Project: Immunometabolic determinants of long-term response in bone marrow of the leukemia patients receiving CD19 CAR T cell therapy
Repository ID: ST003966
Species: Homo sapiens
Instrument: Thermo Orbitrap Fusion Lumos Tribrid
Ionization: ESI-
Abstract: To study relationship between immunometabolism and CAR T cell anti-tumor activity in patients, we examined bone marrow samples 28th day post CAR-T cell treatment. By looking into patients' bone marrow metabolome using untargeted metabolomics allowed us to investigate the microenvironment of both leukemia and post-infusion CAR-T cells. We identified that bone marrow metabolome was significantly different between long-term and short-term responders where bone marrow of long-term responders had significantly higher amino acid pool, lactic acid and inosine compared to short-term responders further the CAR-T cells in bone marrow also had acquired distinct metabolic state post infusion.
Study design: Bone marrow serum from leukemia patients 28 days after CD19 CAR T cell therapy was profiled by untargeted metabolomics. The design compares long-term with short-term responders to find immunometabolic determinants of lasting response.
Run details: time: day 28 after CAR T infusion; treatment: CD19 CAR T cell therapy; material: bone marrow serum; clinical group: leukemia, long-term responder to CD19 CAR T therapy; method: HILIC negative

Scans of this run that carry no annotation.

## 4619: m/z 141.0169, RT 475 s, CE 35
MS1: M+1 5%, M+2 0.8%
strong (>30%): 59.013 60.017
weak (<5%): 61.988

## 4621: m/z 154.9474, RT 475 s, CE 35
strong (>30%): 59.013
weak (<5%): 76.970 154.947 72.993

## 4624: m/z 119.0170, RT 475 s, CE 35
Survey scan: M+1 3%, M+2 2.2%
strong (>30%): 59.013

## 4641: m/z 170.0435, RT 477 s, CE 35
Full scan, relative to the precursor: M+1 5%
strong (>30%): 88.040
medium (5-30%): 59.013
weak (<5%): 41.998

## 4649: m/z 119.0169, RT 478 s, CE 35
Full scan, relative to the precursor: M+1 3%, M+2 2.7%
strong (>30%): 59.013 61.018 77.054
medium (5-30%): 60.017
weak (<5%): 78.966 92.026 102.027 62.972

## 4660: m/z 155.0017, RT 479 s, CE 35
strong (>30%): 59.013
weak (<5%): 76.970

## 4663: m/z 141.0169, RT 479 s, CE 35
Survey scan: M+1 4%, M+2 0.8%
strong (>30%): 59.013

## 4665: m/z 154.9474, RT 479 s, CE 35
strong (>30%): 59.013
weak (<5%): 154.947 76.970

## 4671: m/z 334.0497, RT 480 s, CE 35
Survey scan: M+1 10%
strong (>30%): 88.040
medium (5-30%): 170.043 59.013 141.016

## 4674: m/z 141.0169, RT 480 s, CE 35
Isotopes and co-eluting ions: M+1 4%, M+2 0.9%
strong (>30%): 59.013 60.017
weak (<5%): 41.998 61.988

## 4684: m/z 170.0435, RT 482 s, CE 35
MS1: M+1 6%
strong (>30%): 88.040
medium (5-30%): 59.013
weak (<5%): 41.998

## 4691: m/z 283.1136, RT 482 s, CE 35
strong (>30%): 88.040
medium (5-30%): 130.062
weak (<5%): 112.051 59.013 130.050 78.959 119.017

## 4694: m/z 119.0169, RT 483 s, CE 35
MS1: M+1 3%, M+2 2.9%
strong (>30%): 59.013

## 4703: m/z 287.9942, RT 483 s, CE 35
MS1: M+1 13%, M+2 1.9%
strong (>30%): 59.013
weak (<5%): 203.972 143.951 227.972

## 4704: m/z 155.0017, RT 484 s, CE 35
strong (>30%): 59.013
weak (<5%): 76.970

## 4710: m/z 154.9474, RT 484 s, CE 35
strong (>30%): 59.013
weak (<5%): 154.947 76.970

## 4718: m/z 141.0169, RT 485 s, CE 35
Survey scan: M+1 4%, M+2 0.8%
strong (>30%): 59.013

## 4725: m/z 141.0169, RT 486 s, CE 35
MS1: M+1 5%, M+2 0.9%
strong (>30%): 60.017 59.013
weak (<5%): 41.998 61.988

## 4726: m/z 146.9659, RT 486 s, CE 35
strong (>30%): 61.988
weak (<5%): 59.013 99.045 89.024 45.993 71.014

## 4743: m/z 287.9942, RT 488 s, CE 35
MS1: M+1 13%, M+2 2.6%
strong (>30%): 59.013
weak (<5%): 143.951 203.972 68.995 112.985 227.972 161.962

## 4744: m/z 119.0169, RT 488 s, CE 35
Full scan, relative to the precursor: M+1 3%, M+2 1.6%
strong (>30%): 59.013

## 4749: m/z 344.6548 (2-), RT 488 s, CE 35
strong (>30%): 344.654
medium (5-30%): 514.284 75.008 85.029 113.024 141.017 515.287
weak (<5%): 480.278 496.273 178.299 124.007 71.014 95.014 284.267 122.975 79.957 106.981 514.327 255.631 246.625 614.301 87.008

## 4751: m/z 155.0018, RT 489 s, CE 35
strong (>30%): 59.013
weak (<5%): 76.970

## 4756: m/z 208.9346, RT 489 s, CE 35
strong (>30%): 68.995
medium (5-30%): 112.985 59.013 44.998
weak (<5%): 44.050 85.097 41.998 79.023 93.928 86.108

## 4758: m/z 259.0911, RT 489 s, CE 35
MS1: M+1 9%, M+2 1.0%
strong (>30%): 118.050 74.024
weak (<5%): 158.043 259.090

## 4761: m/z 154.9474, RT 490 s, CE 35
strong (>30%): 59.013
weak (<5%): 154.947 76.970

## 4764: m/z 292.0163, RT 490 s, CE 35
strong (>30%): 118.050 74.024

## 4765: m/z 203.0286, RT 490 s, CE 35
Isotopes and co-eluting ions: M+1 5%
strong (>30%): 61.988
medium (5-30%): 74.024 118.050
weak (<5%): 59.013

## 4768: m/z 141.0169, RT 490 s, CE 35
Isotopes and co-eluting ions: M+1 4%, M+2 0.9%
strong (>30%): 59.013

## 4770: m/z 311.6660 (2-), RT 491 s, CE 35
strong (>30%): 311.665 74.024
medium (5-30%): 75.008 274.880 85.029 448.306 183.012 275.880 113.024 292.891
weak (<5%): 232.924 118.050 293.890 178.295 71.013 87.008 184.019 99.008 72.993 302.660 214.914 95.014

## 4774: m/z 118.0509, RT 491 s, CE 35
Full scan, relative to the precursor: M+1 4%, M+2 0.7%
strong (>30%): 59.013

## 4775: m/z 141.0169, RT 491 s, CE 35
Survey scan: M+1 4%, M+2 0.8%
strong (>30%): 60.017 59.013
weak (<5%): 41.998 82.097

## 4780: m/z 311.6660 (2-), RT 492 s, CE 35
strong (>30%): 311.666 74.024
medium (5-30%): 75.008 85.029 448.307 113.024 275.880 276.878
weak (<5%): 293.891 71.013 87.008 294.888 118.050 449.311 302.661 95.013 72.993 549.306 83.014 129.019 116.011 230.064

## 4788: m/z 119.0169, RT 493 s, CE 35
strong (>30%): 59.013

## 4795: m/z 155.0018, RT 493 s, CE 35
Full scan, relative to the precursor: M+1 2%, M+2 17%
strong (>30%): 59.013
weak (<5%): 76.970

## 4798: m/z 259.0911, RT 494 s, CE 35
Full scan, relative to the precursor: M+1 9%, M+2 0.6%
strong (>30%): 118.050 74.024
weak (<5%): 259.090 158.043

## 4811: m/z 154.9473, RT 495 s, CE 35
strong (>30%): 59.013
weak (<5%): 154.947 76.970

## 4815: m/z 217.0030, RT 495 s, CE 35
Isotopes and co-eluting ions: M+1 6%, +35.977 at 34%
strong (>30%): 59.013
medium (5-30%): 174.992
weak (<5%): 61.988 217.002 46.991

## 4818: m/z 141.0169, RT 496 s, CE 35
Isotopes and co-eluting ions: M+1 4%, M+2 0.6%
strong (>30%): 59.013

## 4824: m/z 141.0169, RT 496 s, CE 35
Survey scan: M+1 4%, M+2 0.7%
strong (>30%): 60.017 59.013
weak (<5%): 41.998 61.988 76.878

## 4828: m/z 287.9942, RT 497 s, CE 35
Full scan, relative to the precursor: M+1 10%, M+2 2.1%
strong (>30%): 59.013
weak (<5%): 143.951 203.972 68.995 233.923 227.973 112.985

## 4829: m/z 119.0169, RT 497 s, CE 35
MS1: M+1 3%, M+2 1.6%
strong (>30%): 59.013

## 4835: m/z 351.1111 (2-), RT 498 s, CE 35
strong (>30%): 279.076
medium (5-30%): 213.124 445.107 126.055 351.110 130.050 280.080 278.069 257.113 96.960
weak (<5%): 236.071 268.095 251.082 195.113 446.109 261.066 214.127 116.928 165.022 178.294 157.098 222.050

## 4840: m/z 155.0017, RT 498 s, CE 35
strong (>30%): 59.013
weak (<5%): 96.960 76.970 75.008

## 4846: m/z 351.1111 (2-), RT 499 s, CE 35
strong (>30%): 279.076 213.124
medium (5-30%): 445.107 280.080 126.055 130.050 351.110 278.069 96.960 446.110 257.113
weak (<5%): 236.071 214.127 195.113 251.082 261.066 165.022 268.095 281.082 239.103 127.059 279.104

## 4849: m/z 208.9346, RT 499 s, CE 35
strong (>30%): 68.995 112.985
medium (5-30%): 59.013 127.051

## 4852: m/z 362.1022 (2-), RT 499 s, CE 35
strong (>30%): 279.076 362.101 235.106
medium (5-30%): 279.095 445.107 96.960 280.080 278.069 236.071 233.090 213.124 126.055 205.095 261.085 116.972
weak (<5%): 117.034 207.111 279.587 467.088 251.082 301.059 280.099

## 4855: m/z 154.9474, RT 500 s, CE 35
strong (>30%): 59.013
weak (<5%): 154.947 96.960 75.008 76.970

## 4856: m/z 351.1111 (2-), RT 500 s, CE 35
strong (>30%): 279.077 280.080 213.124
medium (5-30%): 126.056 446.111 130.051 214.128 278.069 445.108 96.960 281.083 447.108 257.114
weak (<5%): 236.071 127.059 258.117 251.083 195.114 252.086 131.054 237.075 235.122

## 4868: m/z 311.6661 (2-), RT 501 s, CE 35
strong (>30%): 311.665 74.024
medium (5-30%): 75.008 85.029 274.880 113.024 448.306 275.879 183.011 232.924
weak (<5%): 302.660 292.891 71.013 293.890 87.008 99.008 95.013 72.993 116.011 214.913 83.013 449.309

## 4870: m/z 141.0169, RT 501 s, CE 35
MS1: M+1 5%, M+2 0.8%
strong (>30%): 59.013

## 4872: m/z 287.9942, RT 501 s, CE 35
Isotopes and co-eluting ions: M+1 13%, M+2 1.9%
strong (>30%): 59.013
weak (<5%): 143.951 185.962 112.985 68.995 227.973 203.973 125.941

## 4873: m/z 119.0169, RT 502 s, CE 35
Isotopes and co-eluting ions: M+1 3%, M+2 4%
strong (>30%): 59.013

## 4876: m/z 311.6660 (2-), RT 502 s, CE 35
strong (>30%): 311.666 74.025
medium (5-30%): 75.009 85.029 448.307 113.024
weak (<5%): 71.014 302.661 95.014 449.310 87.009 116.011 72.993 275.880 386.306 99.009 549.307 303.162 505.317 83.014 276.878 281.655

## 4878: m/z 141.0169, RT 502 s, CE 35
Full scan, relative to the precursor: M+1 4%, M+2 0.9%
strong (>30%): 59.013 60.017
weak (<5%): 41.998 70.030 69.034 53.987 49.056 75.990

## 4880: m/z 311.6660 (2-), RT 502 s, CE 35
strong (>30%): 74.024 75.008
medium (5-30%): 85.029 449.310 113.024 75.028 276.878 313.170 71.013
weak (<5%): 178.297 303.161 448.306 87.008 76.012 86.032 95.013 275.879 72.993 99.008 116.011 294.888 114.027

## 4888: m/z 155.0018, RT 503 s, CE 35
strong (>30%): 59.013
weak (<5%): 76.970

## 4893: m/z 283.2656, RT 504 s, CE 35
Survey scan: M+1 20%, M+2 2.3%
strong (>30%): 283.263
medium (5-30%): 59.013 78.959
weak (<5%): 81.117 103.865 65.895 250.980 78.961 128.902 218.003 119.901 81.019

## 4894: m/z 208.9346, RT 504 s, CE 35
strong (>30%): 68.995
medium (5-30%): 112.985
weak (<5%): 87.009 154.947 44.998 43.966 59.013 168.051 42.934 47.030 191.849

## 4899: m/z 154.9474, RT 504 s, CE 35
strong (>30%): 59.013
weak (<5%): 154.947 76.970

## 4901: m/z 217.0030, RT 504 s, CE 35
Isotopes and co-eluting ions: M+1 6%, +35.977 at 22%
strong (>30%): 59.013
weak (<5%): 174.992 187.181 78.003 157.991 89.021 70.963 172.220 63.979

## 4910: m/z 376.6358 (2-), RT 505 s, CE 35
strong (>30%): 336.657 376.635
medium (5-30%): 337.158 498.289 288.619 480.278 75.009 96.960 85.029
weak (<5%): 113.024 499.292 327.652 481.282 71.014 289.121 72.993 598.305 337.660 79.957 87.008 316.871 95.014

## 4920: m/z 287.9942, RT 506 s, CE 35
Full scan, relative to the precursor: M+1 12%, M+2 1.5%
strong (>30%): 59.013
weak (<5%): 112.985 68.995 143.951 203.973 227.972 233.924 125.941
